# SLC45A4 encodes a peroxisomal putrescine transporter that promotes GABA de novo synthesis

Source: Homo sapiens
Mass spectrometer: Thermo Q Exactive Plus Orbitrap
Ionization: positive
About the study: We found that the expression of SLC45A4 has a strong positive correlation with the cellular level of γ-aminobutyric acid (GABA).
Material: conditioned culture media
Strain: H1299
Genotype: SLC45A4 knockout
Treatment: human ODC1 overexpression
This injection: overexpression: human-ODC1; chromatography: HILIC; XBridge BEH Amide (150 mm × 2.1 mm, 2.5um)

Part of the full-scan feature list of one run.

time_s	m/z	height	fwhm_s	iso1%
354	300.159	1.3e5	8	-
354	392.171	1.2e5	7	-
354	275.047	1.0e5	5	-
354	127.087	9.2e4	18	-
354	253.128	7.5e4	14	-
354	202.144	5.9e4	3	-
354	438.379	5.6e4	11	-
354	134.118	4.8e4	44	-
354	207.159	4.5e4	7	-
355	113.108	1.4e5	50	-
355	99.091	5.1e4	6	-
355	120.056	4.6e4	4	-
355	242.105	2.3e5	7	-
355	715.304	2.0e5	5	-
355	100.051	7.5e4	60	-
355	131.071	7.4e4	56	-
355	257.179	7.2e4	11	-
355	74.061	6.2e4	10	-
355	538.119	6.1e4	4	-
355	218.034	5.6e4	43	-
355	406.280	5.4e4	9	-
355	209.173	4.5e4	3	-
355	283.144	3.0e5	7	-
355	318.080	2.8e5	10	-
355	131.118	2.7e5	10	-
355	462.117	2.7e5	5	-
355	737.286	2.6e5	5	35
355	535.120	2.6e5	4	-
355	753.256	2.3e5	4	27
355	281.056	2.3e5	6	-
355	588.959	1.4e5	16	-
355	237.091	1.1e5	7	-
355	535.883	1.1e5	15	-
355	338.048	1.0e5	8	-
355	490.270	9.9e4	7	-
355	538.881	9.7e4	14	-
355	234.170	9.4e4	15	-
355	350.149	8.9e4	7	-
355	376.988	7.4e4	8	-
355	281.064	7.1e4	5	-
355	340.165	6.8e4	5	-
355	223.154	6.3e4	9	-
355	353.186	6.2e4	5	-
355	169.127	6.2e4	55	-
355	155.076	6.0e4	13	-
355	121.040	6.0e4	16	-
355	141.066	5.6e4	11	-
355	342.239	5.4e4	10	-
355	312.166	5.2e4	239	-
355	75.100	4.8e4	9	-
355	272.171	4.7e4	3	-
356	276.917	1.6e5	5	-
356	224.128	1.5e5	48	-
356	159.970	1.1e5	49	-
356	277.212	1.1e5	3	-
356	595.933	1.1e5	8	-
356	239.227	1.0e5	3	-
356	199.999	7.8e4	47	-
356	180.087	7.7e4	14	-
356	520.333	7.0e4	18	-
356	145.097	6.4e4	19	-
356	337.074	6.1e4	9	-
356	759.266	6.0e4	3	-
356	592.939	5.4e4	2	-
356	103.087	5.3e4	9	-
356	465.112	4.9e4	4	-
356	188.128	4.7e4	8	-
356	198.098	1.1e5	13	-
356	204.994	1.1e5	51	-
356	238.986	8.8e4	5	-
356	264.087	7.2e4	7	-
356	264.144	5.6e4	2	-
356	416.286	5.4e4	7	-
356	158.097	4.9e4	3	-
356	240.028	1.9e5	47	-
356	295.026	1.9e5	9	-
356	335.182	8.8e4	11	-
356	111.067	7.4e4	58	-
356	259.073	6.1e4	5	-
356	313.154	6.0e4	5	-
357	221.140	1.7e5	16	-
357	263.092	1.6e5	7	-
357	141.984	1.4e5	49	-
357	141.041	1.2e5	9	-
357	258.065	1.1e5	7	-
357	534.128	1.0e5	4	-
357	327.133	9.1e4	5	-
357	157.170	8.4e4	42	-
357	96.056	6.2e4	4	-
357	555.110	5.7e4	5	-
357	134.118	5.6e4	8	-
357	222.113	5.4e4	12	-
357	267.181	5.3e4	8	-
357	228.196	4.9e4	4	-
357	170.137	4.9e4	10	-
357	161.081	4.8e4	7	-
357	300.150	3.2e5	7	-
357	230.079	2.2e5	15	-
357	102.055	1.7e5	50	-
357	270.155	1.6e5	12	-
357	314.181	1.5e5	14	-
357	297.021	9.6e4	8	-
357	518.317	8.7e4	8	-
357	201.997	8.4e4	13	-
357	348.112	7.7e4	6	-
357	562.344	6.5e4	11	-
357	294.206	5.8e4	11	-
357	235.118	5.7e4	8	-
357	221.078	5.6e4	5	-
357	223.059	5.6e4	7	-
357	192.123	5.4e4	6	-
357	282.155	5.4e4	3	-
357	636.417	4.9e4	6	-
357	265.177	2.5e5	39	-
357	446.143	2.2e5	6	-
357	382.139	1.7e5	6	-
357	184.046	1.2e5	45	-
357	521.170	1.2e5	8	-
357	272.171	6.6e4	7	-
357	592.390	6.2e4	10	-
357	93.022	5.7e4	10	-
357	325.197	5.6e4	13	-
357	361.014	5.5e4	4	-
357	394.353	5.2e4	6	-
357	457.117	4.7e4	4	-
358	336.052	2.3e5	8	-
358	339.060	9.8e4	13	-
358	396.166	9.7e4	6	-
358	416.249	8.6e4	12	-
358	143.057	6.3e4	10	-
358	573.911	6.1e4	10	-
358	460.276	6.0e4	10	-
358	208.133	5.0e4	6	-
358	402.211	4.9e4	3	-
358	299.110	4.8e4	2	-
358	227.089	4.7e4	5	-
358	119.085	4.5e4	6	-
358	157.975	2.7e5	50	-
358	610.932	8.4e4	9	-
358	130.061	7.3e4	7	-
358	161.165	6.0e4	48	-
358	360.223	5.6e4	4	-
358	194.154	4.7e4	13	-
358	398.969	4.7e4	2	-
358	73.029	4.5e4	9	-
358	578.906	2.7e5	17	-
358	358.207	1.2e5	15	-
358	256.014	9.1e4	52	-
358	298.186	7.6e4	7	-
358	402.234	7.5e4	15	-
358	459.102	6.7e4	9	-
358	576.911	6.1e4	4	-
358	446.260	5.0e4	8	-
359	144.041	2.3e5	10	-
359	201.026	6.1e4	9	-
359	107.071	5.3e4	7	-
359	94.066	4.9e4	2	-
359	430.265	4.7e4	3	-
359	84.056	4.7e4	8	-
359	183.102	4.5e4	7	-
359	320.065	1.7e5	10	-
359	248.170	1.0e5	50	-
359	240.181	8.5e4	16	-
359	221.078	6.1e4	3	-
359	606.370	5.8e4	7	-
359	407.076	5.6e4	4	-
359	260.044	5.3e4	39	-
359	117.066	5.2e4	5	-
359	162.113	8.7e4	8	-
359	116.046	6.9e4	13	-
359	359.056	5.8e4	10	-
359	317.007	5.7e4	6	-
359	139.087	5.3e4	5	-
359	437.291	4.8e4	2	-
359	158.013	4.6e4	5	-
359	176.005	4.5e4	4	-
360	181.015	1.3e5	51	-
360	203.996	5.2e4	10	-
360	240.152	4.9e4	5	-
360	297.218	4.5e4	3	-
360	263.061	1.5e5	12	-
360	209.102	1.4e5	14	-
360	116.107	8.4e4	16	-
360	90.056	7.9e4	15	-
360	244.079	5.4e4	5	-
360	155.076	5.3e4	5	-
360	166.098	4.8e4	7	-
360	158.067	6.9e4	9	-
360	146.118	5.9e4	49	-
360	117.030	5.9e4	5	-
360	123.085	5.2e4	5	-
360	474.291	4.8e4	4	-
361	183.052	5.7e4	13	-
361	277.105	5.1e4	2	-
361	89.054	4.7e4	4	-
361	253.044	7.3e4	6	-
362	111.017	9.5e4	6	-
362	197.968	6.5e4	5	-
362	160.097	5.8e4	15	-
362	257.100	2.4e5	8	-
362	187.058	8.8e4	10	-
362	178.023	7.4e4	5	-
362	301.021	7.1e4	5	-
362	254.005	6.3e4	4	-
362	249.050	4.7e4	3	-
362	416.286	4.4e4	2	-
362	205.033	1.2e5	4	-
362	180.049	1.0e5	3	-
362	182.978	9.8e4	5	-
362	220.044	7.5e4	5	-
362	140.057	4.6e4	4	-
363	231.084	2.2e5	5	-
363	181.994	2.2e5	4	-
363	422.988	5.6e4	2	-
363	275.110	1.8e5	3	-
364	319.136	1.2e5	4	-
364	323.063	8.4e4	3	-
364	592.940	4.6e4	2	-
364	619.883	3.1e5	4	-
364	227.187	6.6e4	28	-
364	290.853	6.5e4	1	-
364	239.947	6.4e4	2	-
364	363.163	6.4e4	2	-
364	286.943	5.5e4	2	-
364	180.979	3.1e5	8	-
364	274.936	1.3e5	4	-
364	252.929	1.2e5	4	-
364	333.152	1.2e5	4	-
364	524.904	1.1e5	3	-
364	224.882	9.5e4	3	-
364	402.883	9.3e4	2	-
364	217.973	7.0e4	2	-
365	245.100	3.0e5	9	-
365	380.901	2.8e5	3	-
365	129.077	1.8e5	28	-
365	302.974	1.6e5	6	-
365	462.904	1.4e5	3	-
365	212.936	1.2e5	3	-
365	243.120	7.9e4	3	-
365	323.929	5.5e4	2	-
365	239.089	2.4e5	4	-
365	233.100	1.9e5	8	-
365	215.089	1.8e5	5	-
365	206.028	1.6e5	7	-
365	215.978	1.5e5	9	-
365	289.126	1.5e5	7	-
365	400.903	1.5e5	5	-
365	242.100	1.4e5	4	-
365	358.919	1.3e5	3	-
365	242.962	1.2e5	4	-
365	546.886	1.1e5	3	-
365	628.887	1.1e5	4	-
365	229.962	6.9e4	2	-
365	247.004	3.1e5	23	-
365	139.012	1.9e5	2	-
365	340.882	1.5e5	2	-
365	177.038	1.4e5	3	-
365	286.126	1.4e5	3	-
365	308.933	1.2e5	5	-
365	237.968	1.1e5	4	-
365	316.935	8.7e4	2	-
365	484.886	8.1e4	2	-
365	333.188	6.8e4	3	-
365	213.110	6.4e4	2	-
365	399.178	2.5e5	2	-
365	522.925	2.3e5	3	-
365	245.136	1.2e5	4	-
365	356.913	1.1e5	3	-
365	313.235	1.1e5	3	-
366	156.042	2.8e5	4	-
366	465.207	2.6e5	8	-
366	438.943	2.2e5	3	-
366	544.907	2.0e5	3	-
366	285.142	1.7e5	5	-
366	189.074	1.6e5	5	-
366	492.908	1.4e5	2	-
366	270.957	8.6e4	2	-
366	295.935	7.9e4	3	-
366	526.964	2.9e5	15	-
366	172.058	1.7e5	5	-
366	708.912	1.4e5	2	-
366	422.885	1.1e5	2	-
366	104.009	1.1e5	3	-
366	216.129	9.9e4	4	-
366	191.115	9.4e4	4	-
366	333.955	8.6e4	2	-
366	285.056	2.8e5	6	-
366	592.940	2.5e5	5	-
366	626.910	2.3e5	3	-
366	331.210	1.7e5	19	-
366	482.906	1.5e5	3	-
366	304.008	1.4e5	5	-
366	197.090	1.3e5	3	-
366	317.209	1.1e5	4	-
366	147.016	1.1e5	2	-
366	377.215	7.9e4	4	-
367	187.074	2.4e5	2	-
367	269.135	2.0e5	3	-
367	251.953	1.9e5	15	-
367	155.964	1.8e5	7	-
367	614.955	1.3e5	4	-
367	363.961	1.3e5	5	-
367	872.918	1.2e5	4	-
367	526.933	1.1e5	3	-
367	790.916	1.1e5	4	-
367	321.981	1.0e5	3	-
367	225.205	9.0e4	2	-
367	337.967	3.0e5	4	-
367	608.966	2.4e5	7	-
367	106.046	1.9e5	11	-
367	322.970	1.5e5	10	-
367	533.910	1.2e5	2	-
367	586.890	1.2e5	4	-
367	157.084	1.0e5	7	-
367	504.951	9.6e4	5	-
367	107.967	2.3e5	47	-
367	365.073	2.2e5	7	-
367	604.924	1.8e5	5	-
367	437.236	1.4e5	9	-
367	268.915	1.2e5	3	-
367	440.948	1.1e5	5	-
367	430.899	8.7e4	3	-
368	870.939	2.6e5	12	-
368	393.209	2.4e5	6	-
368	727.928	1.9e5	2	-
368	338.990	1.1e5	2	-
368	358.945	2.5e5	15	-
368	584.943	2.4e5	5	-
368	672.997	1.9e5	7	-
368	348.896	1.6e5	13	-
368	892.922	1.2e5	3	-
368	584.976	1.2e5	3	-
368	386.077	1.1e5	3	-
368	528.479	2.6e5	5	-
368	564.910	1.8e5	4	-
368	789.949	1.7e5	5	-
368	82.027	1.7e5	13	-
369	879.463	1.6e5	2	-
369	244.911	1.4e5	6	-
369	765.989	2.8e5	5	-
369	561.484	2.4e5	3	-
369	80.948	2.4e5	13	-
369	810.917	1.9e5	10	-
369	814.499	1.8e5	4	-
369	203.934	1.5e5	10	-
369	574.910	1.5e5	5	-
369	212.005	1.3e5	6	-
369	582.274	1.2e5	5	-
369	128.907	1.2e5	7	-
369	655.467	1.1e5	2	-
369	379.992	3.1e5	12	-
369	448.979	2.9e5	7	-
369	952.942	2.8e5	3	-
369	797.459	2.7e5	7	-
369	720.015	2.6e5	5	-
369	326.957	2.5e5	9	-
369	625.944	2.1e5	9	-
369	662.975	2.1e5	4	-
369	147.998	2.0e5	18	-
369	530.982	2.0e5	4	-
369	599.854	2.0e5	6	-
369	377.946	1.5e5	3	-
369	175.009	1.2e5	5	-
369	590.994	3.1e5	12	-
369	826.481	2.8e5	5	-
369	943.924	2.3e5	8	-
369	252.981	2.2e5	10	-
369	350.795	2.0e5	4	-
369	679.516	1.9e5	4	-
369	486.976	1.9e5	8	-
369	580.975	1.8e5	6	-
369	563.432	1.6e5	4	-
369	847.992	1.5e5	3	-
369	420.993	1.5e5	2	-
369	993.008	1.4e5	7	-
369	116.071	1.3e5	4	-
370	852.965	3.0e5	6	-
370	580.959	2.9e5	5	-
370	748.949	2.5e5	4	-
370	569.969	2.4e5	2	-
370	859.972	2.3e5	6	-
370	458.970	2.3e5	6	-
370	739.906	2.1e5	3	-
370	351.210	2.1e5	6	-
370	777.969	2.1e5	6	65
370	408.960	2.1e5	9	-
370	801.931	1.8e5	4	-
370	353.976	1.6e5	9	-
370	301.141	1.3e5	7	-
370	818.971	2.9e5	6	-
370	902.922	2.8e5	4	-
370	543.999	2.8e5	7	-
370	713.008	2.3e5	4	-
370	934.967	2.3e5	7	-
370	809.940	2.2e5	9	-
370	891.443	2.0e5	3	-
370	493.014	1.9e5	13	-
370	433.291	1.4e5	3	-
370	135.003	2.8e5	15	-
370	486.488	2.8e5	5	-
